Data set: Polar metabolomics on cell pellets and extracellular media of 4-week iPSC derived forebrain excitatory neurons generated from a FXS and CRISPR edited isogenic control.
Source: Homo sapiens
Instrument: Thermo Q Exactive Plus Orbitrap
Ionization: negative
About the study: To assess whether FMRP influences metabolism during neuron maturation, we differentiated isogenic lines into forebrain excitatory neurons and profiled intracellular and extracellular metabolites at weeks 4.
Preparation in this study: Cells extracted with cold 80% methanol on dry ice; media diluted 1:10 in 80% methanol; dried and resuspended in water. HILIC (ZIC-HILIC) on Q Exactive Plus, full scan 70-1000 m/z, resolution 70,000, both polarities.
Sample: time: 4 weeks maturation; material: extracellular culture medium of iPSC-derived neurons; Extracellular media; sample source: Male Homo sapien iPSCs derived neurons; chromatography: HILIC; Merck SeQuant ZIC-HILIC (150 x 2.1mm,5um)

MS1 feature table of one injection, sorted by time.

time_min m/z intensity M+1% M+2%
7.31 238.073 1.3e5 - -
7.31 270.111 1.2e5 - -
7.31 227.094 1.2e5 - -
7.31 247.095 1.2e5 - -
7.31 308.127 1.2e5 - -
7.31 235.074 1.2e5 - -
7.31 311.912 1.1e5 - -
7.31 312.122 1.1e5 - -
7.31 233.104 1.1e5 - -
7.31 238.109 1.1e5 - -
7.31 260.079 1.0e5 - -
7.31 297.111 1.0e5 - -
7.31 270.100 9.9e4 - -
7.31 283.132 9.8e4 - -
7.32 281.116 1.4e5 - -
7.32 269.080 1.1e5 - -
7.34 286.912 9.0e5 - -
7.34 161.046 9.0e5 - -
7.34 216.088 9.0e5 - -
7.34 86.023 9.0e5 - -
7.34 119.024 8.9e5 - -
7.34 214.073 8.2e5 - -
7.34 152.046 7.4e5 - -
7.34 138.066 7.1e5 - -
7.34 111.019 7.1e5 - -
7.34 94.003 6.5e5 - -
7.34 150.030 6.0e5 - -
7.34 140.046 6.0e5 - -
7.34 139.050 5.9e5 - -
7.34 138.030 5.8e5 - -
7.34 188.057 5.5e5 - -
7.34 120.019 5.3e5 - -
7.34 161.082 5.2e5 - -
7.34 178.061 5.0e5 - -
7.34 110.024 5.0e5 - -
7.34 147.030 4.6e5 - -
7.34 196.062 4.6e5 - -
7.34 96.008 4.5e5 - -
7.34 330.919 4.5e5 22 41
7.34 135.067 4.4e5 - -
7.34 211.073 4.4e5 - -
7.34 205.073 4.3e5 - -
7.34 162.078 4.1e5 - -
7.34 162.842 4.0e5 - -
7.34 169.051 3.9e5 - -
7.34 137.046 3.9e5 - -
7.34 176.046 3.9e5 - -
7.34 177.041 3.8e5 - -
7.34 199.073 3.8e5 - -
7.34 164.839 3.5e5 - -
7.34 98.035 3.5e5 - -
7.34 203.057 3.4e5 - -
7.34 135.019 3.3e5 - -
7.34 182.047 3.1e5 - -
7.34 134.894 2.9e5 - -
7.34 218.068 2.9e5 - -
7.34 213.078 2.8e5 - -
7.34 377.086 2.6e5 - -
7.34 215.094 2.6e5 - -
7.34 147.055 2.5e5 - -
7.34 198.954 2.4e5 - -
7.34 123.030 2.4e5 - -
7.34 141.030 2.1e5 - -
7.34 187.073 2.1e5 - -
7.34 167.057 2.0e5 - -
7.34 94.040 2.0e5 - -
7.34 249.089 1.7e5 - -
7.34 149.082 1.6e5 - -
7.34 215.068 1.6e5 - -
7.34 195.067 1.6e5 - -
7.34 174.041 1.6e5 - -
7.34 96.044 1.3e5 - -
7.34 152.082 1.1e5 - -
7.34 363.023 7.6e5 19 5
7.34 274.094 1.4e5 - -
7.36 151.050 5.3e5 - -
7.36 229.084 3.6e5 - -
7.36 121.029 3.3e5 - -
7.36 126.030 2.3e5 - -
7.36 180.041 2.0e5 - -
7.36 362.027 1.9e5 - -
7.36 222.078 1.7e5 - -
7.36 195.051 1.6e5 - -
7.36 280.096 1.4e5 - -
7.36 285.111 1.3e5 - -
7.36 225.054 1.3e5 - -
7.36 248.115 1.2e5 - -
7.36 208.071 1.2e5 - -
7.36 257.080 1.2e5 - -
7.36 254.116 1.2e5 - -
7.36 226.085 1.1e5 - -
7.36 228.053 1.1e5 - -
7.36 252.066 1.1e5 - -
7.36 311.044 1.0e5 - -
7.36 241.121 9.9e4 - -
7.36 243.065 9.7e4 - -
7.38 150.886 2.1e5 - -
7.38 389.020 1.4e5 - -
7.38 441.001 1.3e5 21 -
7.38 406.903 1.3e5 12 -
